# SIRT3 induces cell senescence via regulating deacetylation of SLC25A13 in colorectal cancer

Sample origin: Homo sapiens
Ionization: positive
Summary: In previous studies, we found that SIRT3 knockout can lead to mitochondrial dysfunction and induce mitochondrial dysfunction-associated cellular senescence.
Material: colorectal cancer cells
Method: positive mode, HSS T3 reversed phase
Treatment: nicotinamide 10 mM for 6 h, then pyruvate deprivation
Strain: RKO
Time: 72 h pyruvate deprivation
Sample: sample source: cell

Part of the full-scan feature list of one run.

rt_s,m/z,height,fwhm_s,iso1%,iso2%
181,281.967,4.2e5,13,-,-
181,274.971,3.8e5,4,-,-
181,230.045,3.6e5,11,-,-
182,224.077,2.9e6,26,-,-
182,311.038,6.4e5,34,-,-
182,176.999,3.5e5,5,-,-
182,798.040,3.4e5,7,-,-
182,185.153,3.4e5,7,-,-
182,248.031,3.3e5,9,-,-
183,81.070,4.9e6,5,-,-
183,266.087,3.6e6,8,13,-
183,108.044,1.3e6,6,-,-
183,94.040,7.7e5,11,-,-
183,96.842,6.1e5,7,-,-
183,236.969,5.1e5,10,-,-
183,147.065,3.7e5,37,-,-
183,136.038,3.4e5,13,-,-
184,102.055,3.4e6,7,-,-
184,744.123,3.2e6,12,24,5
184,362.978,5.3e5,6,-,-
184,233.112,5.2e5,8,-,-
184,371.999,4.9e5,5,-,-
184,136.838,4.8e5,13,-,-
184,186.111,3.6e5,4,-,-
185,119.035,3.4e6,8,-,-
185,110.035,2.6e6,6,-,-
185,255.231,1.4e6,384,-,-
185,274.080,1.4e6,11,-,-
185,237.220,5.3e5,22,-,-
185,229.974,4.5e5,15,-,-
185,155.056,4.0e5,6,-,-
185,373.007,3.6e5,10,-,-
186,137.050,4.4e6,12,-,-
186,172.060,1.1e6,9,-,-
186,137.057,8.3e5,13,-,-
186,541.045,4.5e5,12,-,-
186,296.061,3.8e5,31,-,-
186,103.050,3.2e5,15,-,-
187,124.039,1.8e6,16,-,-
187,162.075,1.2e6,20,-,-
187,206.065,9.5e5,11,-,-
187,166.053,9.0e5,19,-,-
187,253.972,8.7e5,28,-,-
187,184.057,4.6e5,4,-,-
187,143.033,2.9e6,47,-,-
187,136.021,1.2e6,114,-,-
189,290.133,3.2e6,9,14,-
189,258.108,8.9e5,10,-,-
189,126.066,5.1e5,12,-,-
189,177.992,3.7e5,28,-,-
190,102.055,3.6e6,5,6,-
190,85.029,2.9e6,65,-,-
190,86.060,2.6e6,51,-,-
190,144.065,2.6e6,70,-,-
190,126.055,2.4e6,189,-,-
190,88.076,2.0e6,33,-,-
190,153.955,1.4e6,85,-,-
190,194.117,7.7e5,61,-,-
190,120.981,4.5e5,25,-,-
190,139.075,3.9e5,60,-,-
190,215.138,3.6e5,24,-,-
190,157.085,3.3e5,32,-,-
191,118.086,4.4e6,13,-,-
191,248.148,5.9e5,8,-,-
191,137.070,5.2e5,31,-,-
191,195.122,4.7e5,32,-,-
192,101.096,4.4e6,10,-,-
192,138.054,1.9e6,42,-,-
193,113.963,1.4e6,62,-,-
193,134.060,4.8e5,10,-,-
193,119.035,3.3e5,12,-,-
194,98.984,3.3e6,23,-,-
194,171.148,2.6e6,13,12,-
194,152.070,2.3e6,10,10,-
194,90.526,3.9e5,11,-,-
194,158.092,3.7e5,8,-,-
194,97.008,3.2e5,21,-,-
195,102.091,3.7e6,27,5,-
195,138.054,2.2e6,4,-,-
195,293.133,1.3e6,10,12,-
195,280.084,6.9e5,31,-,-
195,124.075,4.1e5,20,-,-
195,219.133,3.2e5,8,-,-
195,104.034,3.2e5,21,-,-
196,118.086,3.6e6,10,-,-
196,102.055,3.5e6,7,-,-
196,156.076,1.2e6,8,-,-
196,103.039,2.9e6,19,-,-
197,101.023,2.9e6,12,-,-
197,260.196,3.7e5,8,-,-
197,121.039,3.4e5,13,-,-
198,81.070,5.1e6,5,-,-
198,386.045,3.2e5,14,-,-
199,132.096,1.6e6,6,-,-
199,132.095,6.9e5,8,-,-
199,125.023,6.2e5,385,-,-
199,113.059,6.2e5,6,-,-
199,167.075,4.3e5,8,-,-
200,102.091,3.4e6,4,-,-
200,652.049,4.4e5,27,-,-
